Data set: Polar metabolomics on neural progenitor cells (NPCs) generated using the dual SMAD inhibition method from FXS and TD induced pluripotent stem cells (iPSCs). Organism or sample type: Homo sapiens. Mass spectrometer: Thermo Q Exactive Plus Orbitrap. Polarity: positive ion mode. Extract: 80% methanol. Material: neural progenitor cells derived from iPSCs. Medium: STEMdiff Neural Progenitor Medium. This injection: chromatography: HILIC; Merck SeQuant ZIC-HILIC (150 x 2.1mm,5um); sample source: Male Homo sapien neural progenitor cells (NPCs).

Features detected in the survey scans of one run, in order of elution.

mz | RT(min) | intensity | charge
516.426 | 6.87 | 7.2e4 | -
151.087 | 6.87 | 6.3e4 | -
103.087 | 6.87 | 6.1e4 | -
85.040 | 6.87 | 5.4e4 | -
146.154 | 6.87 | 5.0e4 | -
229.154 | 6.89 | 1.6e5 | -
269.099 | 6.89 | 1.5e5 | -
246.040 | 6.89 | 1.2e5 | -
159.157 | 6.89 | 1.1e5 | -
285.069 | 6.89 | 9.2e4 | -
385.219 | 6.89 | 7.9e4 | -
101.116 | 6.89 | 6.8e4 | -
377.229 | 6.89 | 6.8e4 | -
236.072 | 6.89 | 6.6e4 | -
237.196 | 6.89 | 6.0e4 | -
124.044 | 6.89 | 5.8e4 | -
224.059 | 6.92 | 6.4e5 | -
128.954 | 6.92 | 5.9e5 | -
148.087 | 6.92 | 9.3e4 | -
322.910 | 6.92 | 6.3e4 | -
132.077 | 6.92 | 5.8e4 | -
220.925 | 6.92 | 4.7e4 | -
111.044 | 6.92 | 3.9e4 | -
97.992 | 6.94 | 1.6e5 | -
120.972 | 6.94 | 6.5e4 | -
278.211 | 6.94 | 4.8e4 | -
382.877 | 6.94 | 4.3e4 | -
141.077 | 6.94 | 4.1e4 | -
144.927 | 6.97 | 1.8e5 | -
343.234 | 6.97 | 1.6e5 | -
122.006 | 6.97 | 1.1e5 | -
166.064 | 6.97 | 1.1e5 | -
200.058 | 6.97 | 8.0e4 | -
230.113 | 6.97 | 6.4e4 | -
123.079 | 6.97 | 5.2e4 | -
200.128 | 6.97 | 5.1e4 | -
174.149 | 6.97 | 3.9e4 | -
194.113 | 6.97 | 3.6e4 | -
164.067 | 6.99 | 6.4e5 | -
233.063 | 6.99 | 3.0e5 | -
255.101 | 6.99 | 2.4e5 | -
141.051 | 6.99 | 1.6e5 | -
277.083 | 6.99 | 1.2e5 | -
360.180 | 6.99 | 1.0e5 | -
213.160 | 6.99 | 9.3e4 | -
186.944 | 6.99 | 8.1e4 | -
300.158 | 6.99 | 7.9e4 | -
141.102 | 6.99 | 6.8e4 | -
168.946 | 6.99 | 5.5e4 | -
134.118 | 6.99 | 5.4e4 | -
162.103 | 7.01 | 1.9e5 | -
218.113 | 7.01 | 1.6e5 | -
134.081 | 7.01 | 9.4e4 | -
125.107 | 7.01 | 8.7e4 | -
267.173 | 7.01 | 7.7e4 | -
560.470 | 7.01 | 6.6e4 | -
225.196 | 7.01 | 5.5e4 | -
173.128 | 7.01 | 5.1e4 | -
198.112 | 7.01 | 5.0e4 | -
253.129 | 7.01 | 4.8e4 | -
186.008 | 7.01 | 4.6e4 | -
350.101 | 7.04 | 5.2e5 | 1
372.083 | 7.04 | 1.8e5 | -
82.014 | 7.04 | 1.0e5 | -
235.129 | 7.04 | 8.5e4 | -
172.120 | 7.04 | 7.2e4 | -
180.138 | 7.04 | 7.0e4 | -
191.093 | 7.04 | 6.5e4 | -
205.086 | 7.04 | 5.5e4 | -
191.102 | 7.04 | 5.5e4 | -
102.092 | 7.06 | 3.4e5 | -
215.154 | 7.06 | 2.3e5 | -
155.154 | 7.06 | 1.6e5 | -
144.138 | 7.06 | 1.5e5 | -
175.098 | 7.06 | 1.2e5 | -
333.169 | 7.06 | 1.2e5 | -
110.060 | 7.06 | 1.1e5 | -
163.109 | 7.06 | 1.0e5 | -
448.290 | 7.06 | 9.4e4 | -
107.071 | 7.06 | 8.1e4 | -
136.112 | 7.06 | 7.6e4 | -
161.114 | 7.06 | 6.4e4 | -
161.082 | 7.06 | 6.4e4 | -
94.066 | 7.06 | 6.0e4 | -
155.107 | 7.06 | 5.8e4 | -
159.100 | 7.06 | 5.7e4 | -
106.087 | 7.06 | 5.4e4 | -
112.112 | 7.06 | 5.1e4 | -
99.044 | 7.06 | 5.0e4 | -
156.991 | 7.06 | 4.5e4 | -
168.102 | 7.06 | 4.3e4 | -
88.048 | 7.09 | 1.4e5 | -
284.135 | 7.09 | 8.7e4 | -
155.118 | 7.09 | 7.5e4 | -
380.148 | 7.09 | 6.8e4 | -
488.394 | 7.09 | 6.0e4 | -
153.066 | 7.09 | 5.6e4 | -
436.342 | 7.09 | 4.8e4 | -
168.113 | 7.09 | 4.6e4 | -
199.185 | 7.09 | 4.3e4 | -
98.072 | 7.11 | 6.0e5 | -
371.113 | 7.11 | 2.3e5 | -
146.165 | 7.11 | 2.1e5 | -
146.112 | 7.11 | 1.5e5 | -
89.071 | 7.11 | 1.3e5 | -
149.071 | 7.11 | 7.3e4 | -
344.134 | 7.11 | 5.7e4 | -
400.244 | 7.11 | 5.3e4 | -
169.097 | 7.11 | 5.3e4 | -
150.066 | 7.11 | 4.5e4 | -
111.056 | 7.13 | 3.3e5 | -
165.051 | 7.13 | 2.0e5 | -
244.079 | 7.13 | 1.6e5 | -
146.113 | 7.13 | 1.1e5 | -
160.116 | 7.13 | 9.5e4 | -
160.133 | 7.13 | 8.0e4 | -
365.105 | 7.13 | 6.7e4 | -
198.983 | 7.13 | 5.7e4 | -
330.073 | 7.13 | 5.6e4 | -
105.070 | 7.13 | 5.4e4 | -
243.109 | 7.16 | 1.7e5 | -
274.187 | 7.16 | 1.5e5 | -
249.108 | 7.16 | 1.4e5 | -
307.026 | 7.16 | 9.3e4 | -
89.035 | 7.16 | 7.4e4 | -
406.985 | 7.16 | 7.0e4 | -
177.001 | 7.16 | 6.8e4 | -
96.056 | 7.16 | 6.6e4 | -
222.097 | 7.16 | 6.4e4 | -
170.129 | 7.16 | 4.6e4 | -
316.188 | 7.16 | 4.3e4 | -
144.077 | 7.16 | 3.7e4 | -
124.087 | 7.18 | 2.5e5 | -
314.084 | 7.18 | 1.8e5 | -
384.083 | 7.18 | 8.5e4 | -
532.439 | 7.18 | 8.1e4 | -
230.027 | 7.18 | 7.6e4 | -
120.102 | 7.18 | 7.0e4 | -
281.030 | 7.18 | 6.8e4 | -
177.051 | 7.18 | 6.1e4 | -
99.067 | 7.18 | 5.0e4 | -
194.154 | 7.18 | 5.0e4 | -
220.925 | 7.18 | 4.8e4 | -
339.077 | 7.18 | 4.8e4 | -
228.196 | 7.18 | 4.3e4 | -
244.129 | 7.20 | 5.7e5 | -
181.008 | 7.20 | 4.5e5 | -
198.089 | 7.20 | 3.2e5 | -
124.041 | 7.20 | 1.5e5 | -
178.107 | 7.20 | 1.4e5 | -
362.101 | 7.20 | 1.3e5 | -
168.069 | 7.20 | 7.9e4 | -
143.040 | 7.20 | 6.9e4 | -
356.094 | 7.20 | 6.3e4 | -
232.075 | 7.20 | 5.5e4 | -
340.267 | 7.20 | 5.0e4 | -
177.113 | 7.20 | 4.4e4 | -
168.138 | 7.20 | 3.9e4 | -
213.123 | 7.23 | 3.3e5 | -
407.269 | 7.23 | 2.9e5 | 1
274.092 | 7.23 | 1.9e5 | -
248.124 | 7.23 | 8.0e4 | -
157.080 | 7.23 | 7.0e4 | -
407.110 | 7.23 | 6.0e4 | -
708.511 | 7.23 | 5.9e4 | -
196.982 | 7.23 | 5.0e4 | -
254.175 | 7.23 | 3.9e4 | -
380.241 | 7.25 | 1.0e5 | -
164.082 | 7.25 | 7.9e4 | -
143.118 | 7.25 | 6.3e4 | -
168.123 | 7.25 | 5.3e4 | -
207.138 | 7.25 | 4.3e4 | -
107.071 | 7.25 | 4.0e4 | -
174.112 | 7.25 | 4.0e4 | -
188.035 | 7.28 | 2.5e5 | -
628.374 | 7.28 | 5.1e4 | -
105.034 | 7.28 | 4.5e4 | -
339.264 | 7.30 | 2.4e5 | -
402.094 | 7.30 | 1.5e5 | -
340.099 | 7.30 | 1.2e5 | -
183.160 | 7.30 | 8.2e4 | -
164.093 | 7.30 | 8.1e4 | -
158.118 | 7.30 | 6.2e4 | -
292.035 | 7.30 | 5.7e4 | -
284.197 | 7.32 | 2.7e5 | -
202.071 | 7.32 | 1.4e5 | -
184.030 | 7.32 | 7.2e4 | -
142.134 | 7.32 | 4.9e4 | -
285.094 | 7.32 | 3.6e4 | -
158.096 | 7.35 | 4.4e5 | -
279.118 | 7.35 | 3.8e5 | 1
101.017 | 7.35 | 3.5e5 | -
406.132 | 7.35 | 1.3e5 | -
256.979 | 7.35 | 8.4e4 | -
199.082 | 7.35 | 7.5e4 | -
134.071 | 7.35 | 6.5e4 | -
252.144 | 7.35 | 6.2e4 | -
261.108 | 7.35 | 5.0e4 | -
255.101 | 7.37 | 7.1e5 | -
380.112 | 7.37 | 4.6e5 | 1
203.103 | 7.37 | 3.6e5 | -
291.021 | 7.37 | 2.9e5 | -
277.089 | 7.37 | 2.2e5 | -
425.170 | 7.37 | 2.0e5 | -
224.113 | 7.37 | 1.9e5 | -
148.076 | 7.37 | 1.3e5 | -
284.164 | 7.37 | 8.0e4 | -
253.103 | 7.37 | 6.3e4 | -
189.087 | 7.37 | 4.5e4 | -
300.165 | 7.40 | 2.5e5 | -
98.985 | 7.40 | 2.4e5 | -
235.092 | 7.40 | 1.9e5 | -
263.074 | 7.40 | 1.8e5 | -
173.021 | 7.40 | 1.7e5 | -
325.035 | 7.40 | 1.1e5 | -
147.076 | 7.40 | 9.9e4 | -
308.045 | 7.40 | 9.8e4 | -
387.019 | 7.40 | 6.0e4 | -
313.176 | 7.40 | 5.9e4 | -
149.128 | 7.40 | 4.8e4 | -
139.050 | 7.40 | 4.7e4 | -
365.207 | 7.40 | 4.2e4 | -
332.117 | 7.42 | 4.7e5 | -
309.042 | 7.42 | 3.3e5 | -
143.045 | 7.42 | 3.1e5 | -
127.050 | 7.42 | 2.7e5 | -
117.066 | 7.42 | 2.3e5 | -
292.115 | 7.42 | 2.0e5 | -
204.087 | 7.42 | 1.8e5 | -
176.092 | 7.42 | 1.6e5 | -
97.040 | 7.42 | 1.5e5 | -
384.150 | 7.42 | 1.1e5 | -
220.064 | 7.42 | 1.1e5 | -
241.032 | 7.42 | 1.1e5 | -
126.895 | 7.42 | 9.4e4 | -
222.097 | 7.42 | 8.7e4 | -
140.011 | 7.42 | 7.9e4 | -
159.149 | 7.42 | 6.6e4 | -
200.201 | 7.42 | 6.3e4 | -
108.045 | 7.42 | 6.0e4 | -
255.107 | 7.42 | 5.9e4 | -
245.113 | 7.42 | 5.7e4 | -
284.295 | 7.42 | 5.2e4 | -
222.116 | 7.44 | 5.0e5 | 1
168.077 | 7.44 | 3.2e5 | -
82.945 | 7.44 | 1.9e5 | -
258.045 | 7.44 | 1.6e5 | -
213.016 | 7.44 | 1.6e5 | -
331.121 | 7.44 | 1.4e5 | -
410.095 | 7.44 | 1.2e5 | -
96.922 | 7.44 | 1.2e5 | -
213.094 | 7.44 | 1.2e5 | -
212.087 | 7.44 | 1.1e5 | -
332.075 | 7.44 | 9.4e4 | -
124.897 | 7.44 | 9.2e4 | -
289.049 | 7.44 | 8.3e4 | -
241.102 | 7.44 | 8.0e4 | -
374.155 | 7.44 | 7.7e4 | -
146.027 | 7.44 | 6.4e4 | -
291.118 | 7.44 | 6.2e4 | -
164.995 | 7.44 | 6.0e4 | -
215.897 | 7.44 | 5.9e4 | -
212.081 | 7.44 | 5.8e4 | -
150.027 | 7.44 | 4.4e4 | -
196.865 | 7.44 | 4.4e4 | -
303.090 | 7.47 | 4.0e5 | -
267.137 | 7.47 | 3.3e5 | -
251.039 | 7.47 | 3.2e5 | -
111.044 | 7.47 | 3.1e5 | -
147.065 | 7.47 | 2.9e5 | -
286.063 | 7.47 | 2.7e5 | -
83.050 | 7.47 | 2.5e5 | -
382.063 | 7.47 | 2.1e5 | -
391.960 | 7.47 | 2.0e5 | -
214.099 | 7.47 | 1.6e5 | -
190.035 | 7.47 | 1.3e5 | -
330.129 | 7.47 | 1.3e5 | -
233.028 | 7.47 | 1.2e5 | -
209.083 | 7.47 | 1.1e5 | -
226.109 | 7.47 | 1.1e5 | -
269.049 | 7.47 | 9.8e4 | -
329.016 | 7.47 | 9.7e4 | -
138.055 | 7.47 | 9.6e4 | -
408.060 | 7.47 | 9.4e4 | -
200.113 | 7.47 | 8.4e4 | -
188.092 | 7.47 | 8.4e4 | -
227.102 | 7.47 | 7.2e4 | -
164.930 | 7.47 | 6.4e4 | -
330.083 | 7.47 | 6.1e4 | -
250.042 | 7.47 | 6.1e4 | -
234.108 | 7.47 | 5.6e4 | -
379.128 | 7.47 | 5.6e4 | -
270.119 | 7.47 | 5.5e4 | -
195.138 | 7.47 | 4.5e4 | -
80.948 | 7.49 | 5.0e5 | -
262.128 | 7.49 | 1.6e5 | -
231.097 | 7.49 | 1.4e5 | -
225.072 | 7.49 | 1.3e5 | -
198.965 | 7.49 | 9.7e4 | -
182.048 | 7.49 | 9.5e4 | -
383.217 | 7.49 | 5.5e4 | -
129.055 | 7.54 | 5.2e5 | -
165.076 | 7.54 | 4.4e5 | -
313.983 | 7.54 | 4.1e5 | 1
230.186 | 7.54 | 3.6e5 | -
236.150 | 7.54 | 3.4e5 | 2
264.108 | 7.54 | 9.7e4 | -
309.094 | 7.54 | 9.0e4 | -
156.102 | 7.54 | 4.6e4 | -
174.087 | 7.56 | 6.3e5 | -
275.135 | 7.56 | 3.4e5 | -
192.087 | 7.56 | 1.5e5 | -
312.987 | 7.56 | 9.8e4 | -
81.034 | 7.56 | 9.6e4 | -
286.149 | 7.56 | 9.1e4 | -
350.101 | 7.56 | 8.9e4 | -
362.092 | 7.56 | 7.4e4 | -
163.071 | 7.56 | 6.6e4 | -
200.007 | 7.56 | 6.4e4 | -
212.109 | 7.56 | 4.7e4 | -
241.129 | 7.59 | 6.2e5 | 1
592.300 | 7.59 | 2.3e5 | -
204.098 | 7.59 | 7.5e4 | -
154.980 | 7.59 | 7.3e4 | -
156.065 | 7.59 | 6.8e4 | -
248.113 | 7.59 | 6.1e4 | -
89.060 | 7.59 | 5.2e4 | -
131.082 | 7.59 | 4.4e4 | -
99.044 | 7.61 | 1.3e5 | -
337.160 | 7.61 | 6.9e4 | -
269.976 | 7.61 | 5.3e4 | -
347.953 | 7.61 | 4.9e4 | -
223.075 | 7.63 | 5.8e5 | -
114.055 | 7.63 | 4.2e5 | -
160.060 | 7.63 | 1.9e5 | -
175.090 | 7.63 | 8.4e4 | -
474.103 | 7.63 | 4.8e4 | -
819.073 | 7.63 | 4.6e4 | -
96.045 | 7.66 | 2.3e5 | -
198.011 | 7.66 | 1.7e5 | -
234.097 | 7.66 | 1.5e5 | -
95.050 | 7.66 | 6.1e4 | -
201.160 | 7.66 | 5.8e4 | -
499.057 | 7.68 | 7.4e5 | -
336.053 | 7.68 | 7.3e5 | -
285.047 | 7.68 | 6.4e5 | -
179.040 | 7.68 | 6.3e5 | -
177.043 | 7.68 | 6.1e5 | -
497.059 | 7.68 | 5.5e5 | -
448.050 | 7.68 | 5.4e5 | -
342.044 | 7.68 | 5.1e5 | -
501.054 | 7.68 | 5.1e5 | -
391.053 | 7.68 | 4.6e5 | -
393.050 | 7.68 | 4.4e5 | -
287.044 | 7.68 | 4.1e5 | -
283.050 | 7.68 | 3.7e5 | -
442.059 | 7.68 | 3.6e5 | -
395.047 | 7.68 | 2.5e5 | -
503.051 | 7.68 | 2.5e5 | -
450.048 | 7.68 | 2.3e5 | -
401.158 | 7.68 | 2.1e5 | -
181.037 | 7.68 | 2.1e5 | -
707.075 | 7.68 | 2.1e5 | -
389.056 | 7.68 | 1.9e5 | -
495.062 | 7.68 | 1.8e5 | -
721.054 | 7.68 | 1.5e5 | -
344.041 | 7.68 | 1.3e5 | -
552.059 | 7.68 | 1.0e5 | -
605.062 | 7.68 | 9.7e4 | -
607.059 | 7.68 | 9.1e4 | -
609.057 | 7.68 | 8.8e4 | -
79.229 | 7.68 | 8.8e4 | -
230.113 | 7.68 | 8.7e4 | -
603.064 | 7.68 | 8.5e4 | -
360.140 | 7.68 | 8.5e4 | -
397.044 | 7.68 | 8.4e4 | -
452.044 | 7.68 | 7.4e4 | -
505.048 | 7.68 | 7.3e4 | -
79.007 | 7.68 | 7.2e4 | -
79.451 | 7.68 | 7.1e4 | -
339.047 | 7.68 | 6.0e4 | -
139.050 | 7.68 | 5.3e4 | -
346.124 | 7.71 | 4.7e5 | -
194.010 | 7.71 | 1.5e5 | -
289.041 | 7.71 | 1.2e5 | -
398.058 | 7.71 | 7.5e4 | -
121.029 | 7.71 | 5.2e4 | -
292.102 | 7.73 | 6.5e5 | -
85.029 | 7.73 | 5.4e5 | -
97.029 | 7.73 | 5.1e5 | -
223.081 | 7.73 | 4.9e5 | -
174.040 | 7.73 | 3.6e5 | -
187.060 | 7.73 | 2.9e5 | -
258.118 | 7.73 | 2.7e5 | -
156.984 | 7.73 | 2.5e5 | -
386.146 | 7.73 | 2.3e5 | -
169.049 | 7.73 | 2.1e5 | -
240.108 | 7.73 | 2.0e5 | -
127.039 | 7.73 | 1.8e5 | -
384.089 | 7.73 | 1.6e5 | -
